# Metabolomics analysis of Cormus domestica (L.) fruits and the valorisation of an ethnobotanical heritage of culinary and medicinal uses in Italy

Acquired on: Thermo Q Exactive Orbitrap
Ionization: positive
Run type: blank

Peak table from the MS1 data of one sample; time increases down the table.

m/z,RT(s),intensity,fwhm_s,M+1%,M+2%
356.191,292,1.2e6,7,-,-
460.311,293,1.4e6,3,-,-
153.054,293,1.3e6,6,-,-
415.253,293,1.2e6,3,-,-
429.232,293,6.9e5,2,-,-
446.259,294,3.0e6,3,20,-
451.214,294,2.8e6,3,21,-
474.290,294,1.4e6,3,-,-
153.034,294,1.5e6,350,-,-
488.270,294,1.1e6,3,-,-
240.232,294,5.0e5,16,-,-
473.196,294,4.9e5,1,-,-
162.950,294,4.5e5,58,-,-
443.212,294,8.8e5,2,-,-
239.089,296,1.4e6,40,-,-
217.107,296,1.3e6,50,-,-
383.330,297,8.5e5,140,-,-
161.081,298,1.0e6,4,-,-
257.042,299,3.0e6,28,11,-
183.062,299,2.1e6,3,-,-
294.154,299,4.5e5,23,-,-
210.110,299,1.8e6,3,-,-
188.128,300,2.0e6,3,-,-
327.253,300,1.5e6,139,-,-
153.054,300,1.0e6,5,-,-
342.308,300,7.5e5,42,-,-
192.115,300,7.0e5,72,-,-
142.122,300,6.3e5,10,-,-
149.132,300,4.5e5,3,-,-
263.237,300,4.4e5,8,-,-
170.117,300,2.5e6,3,-,-
303.038,300,8.0e5,27,-,-
243.072,300,6.3e5,19,-,-
233.185,300,5.4e5,3,-,-
199.097,300,4.9e5,35,-,-
237.116,301,2.6e6,27,-,-
160.068,301,2.4e6,28,-,-
198.127,301,7.9e5,21,-,-
421.204,302,1.1e6,3,-,-
215.127,302,4.5e5,7,-,-
416.248,302,1.6e6,3,-,-
259.152,304,4.5e5,17,-,-
153.054,305,9.3e5,6,-,-
181.083,305,1.5e6,54,-,-
250.086,305,4.7e5,3,-,-
319.078,305,4.7e5,26,-,-
195.138,305,4.6e5,54,-,-
263.237,305,4.4e5,5,-,-
347.131,306,5.1e5,4,-,-
304.175,307,5.9e5,3,-,-
141.002,307,5.0e5,275,-,-
504.337,308,1.2e6,2,-,-
459.280,308,1.2e6,2,-,-
495.241,308,3.0e6,3,22,-
518.317,308,1.2e6,3,25,-
473.259,308,7.6e5,3,-,-
532.296,309,1.1e6,3,-,-
487.238,309,8.0e5,3,-,-
531.202,309,4.7e5,2,-,-
139.039,310,1.1e6,18,-,-
312.217,310,5.3e5,14,-,-
243.120,310,6.4e5,26,-,-
290.196,310,5.0e5,30,-,-
400.217,312,1.7e6,3,-,-
405.173,312,1.3e6,3,-,-
341.305,313,2.7e6,32,-,-
153.054,313,1.0e6,9,-,-
172.133,313,3.0e6,52,-,-
305.084,313,1.6e6,4,-,-
328.160,314,1.3e6,4,-,-
300.129,314,5.9e5,5,-,-
194.117,315,7.6e5,15,-,-
182.190,315,6.7e5,17,-,-
185.081,316,1.1e6,3,-,-
239.089,316,2.3e6,3,-,-
262.165,316,1.5e6,4,-,-
153.054,316,1.0e6,4,-,-
232.154,317,2.1e6,23,-,-
460.275,317,1.9e6,2,23,-
465.230,317,9.7e5,2,-,-
215.128,318,9.4e5,28,-,-
171.979,319,1.3e6,335,-,-
244.190,319,7.0e5,48,-,-
189.112,319,4.4e5,59,-,-
238.113,319,5.9e5,19,-,-
525.288,320,2.3e6,3,26,-
271.151,320,7.3e5,22,-,-
503.306,320,7.2e5,3,-,-
548.363,321,5.9e5,3,-,-
534.312,321,2.8e6,3,25,-
539.267,321,2.2e6,3,28,-
562.343,321,7.5e5,2,-,-
517.285,321,5.0e5,2,-,-
576.322,321,8.2e5,3,-,-
531.264,321,7.3e5,2,-,-
149.997,321,4.4e5,301,-,-
288.118,322,5.3e5,2,-,-
216.159,323,4.5e5,42,-,-
251.200,323,4.3e5,4,-,-
245.128,324,5.4e5,403,-,-
90.055,324,5.0e5,81,-,-
221.114,324,5.0e5,36,-,-
173.977,325,7.4e5,264,-,-
195.062,325,5.6e5,50,-,-
163.075,326,1.0e6,40,-,-
274.201,326,9.1e5,37,-,-
174.149,327,1.1e6,24,-,-
217.106,327,6.7e5,11,-,-
327.337,327,4.9e5,3,-,-
444.243,327,2.2e6,3,21,-
153.054,327,8.7e5,10,-,-
198.185,328,5.0e5,241,-,-
139.039,328,1.2e6,8,-,-
449.199,328,9.4e5,3,-,-
253.141,329,9.0e5,27,-,-
178.159,329,6.0e5,13,-,-
504.301,330,1.6e6,3,26,-
509.256,330,8.8e5,2,-,-
201.112,330,7.7e5,116,-,-
246.170,331,8.5e5,21,-,-
153.054,332,8.3e5,6,-,-
296.152,332,7.9e5,2,-,-
547.332,332,5.0e5,2,-,-
564.358,332,2.1e6,3,28,-
583.293,332,1.6e6,3,26,-
569.314,332,1.6e6,3,24,-
303.141,332,1.2e6,3,-,-
300.664,332,5.2e5,2,-,-
293.674,332,4.5e5,2,-,-
592.390,332,4.5e5,1,-,-
310.131,333,1.6e6,3,28,-
597.272,333,1.9e6,3,26,-
592.317,333,1.7e6,3,28,-
578.338,333,1.6e6,2,24,-
217.106,334,5.0e5,5,-,-
299.073,335,7.5e5,4,-,-
248.149,335,4.4e5,22,-,-
189.112,335,4.4e5,3,-,-
335.094,336,6.4e5,3,-,-
196.130,336,4.9e5,19,-,-
153.054,337,8.7e5,7,-,-
109.028,337,4.6e5,3,-,-
249.109,337,5.4e5,34,-,-
252.217,338,2.9e6,16,-,-
207.159,339,3.0e6,16,-,-
218.175,339,5.8e5,22,-,-
355.208,339,5.1e5,3,-,-
224.185,339,8.3e5,11,-,-
199.144,339,5.4e5,17,-,-
139.039,339,1.1e6,29,-,-
217.106,339,6.2e5,6,-,-
198.149,339,4.4e5,22,-,-
353.266,340,1.2e6,172,-,-
103.075,340,1.1e6,277,-,-
290.196,340,6.6e5,11,-,-
488.270,341,1.9e6,3,26,-
493.225,341,8.7e5,3,-,-
548.327,342,1.4e6,3,32,-
315.687,342,1.1e6,3,-,-
553.282,342,7.9e5,2,-,-
313.209,342,5.8e5,2,-,-
608.385,342,1.2e6,2,33,-
325.154,342,1.1e6,3,-,-
318.165,342,9.3e5,3,-,-
613.340,342,7.5e5,3,-,-
332.144,343,1.5e6,3,32,-
322.677,343,1.2e6,3,-,-
622.364,343,8.3e5,3,-,-
627.319,343,6.2e5,3,-,-
329.666,343,1.5e6,2,-,-
262.165,343,8.1e5,11,-,-
636.343,343,7.8e5,2,-,-
641.298,343,7.6e5,3,-,-
473.398,343,4.4e5,31,-,-
155.154,343,4.7e5,41,-,-
267.120,344,1.5e6,11,-,-
177.054,344,4.8e5,28,-,-
137.132,344,1.0e6,34,-,-
295.227,344,5.6e5,24,-,-
370.354,344,5.2e5,17,-,-
240.232,344,5.1e5,48,-,-
255.251,344,4.9e5,11,-,-
250.086,344,4.6e5,13,-,-
208.190,344,2.8e6,31,11,-
262.201,344,1.2e6,16,-,-
202.180,344,6.6e5,21,-,-
263.125,344,5.6e5,35,-,-
105.070,344,5.1e5,71,-,-
153.054,345,9.1e5,3,-,-
217.106,345,5.9e5,4,-,-
233.114,345,5.2e5,25,-,-
85.065,345,4.7e5,59,-,-
125.096,345,2.1e6,75,-,-
124.120,345,1.7e6,49,-,-
186.149,346,9.5e5,41,-,-
153.054,346,7.9e5,3,-,-
152.115,346,7.2e5,34,-,-
228.159,346,5.1e5,13,-,-
215.127,346,4.5e5,4,-,-
342.263,346,1.6e6,13,-,-
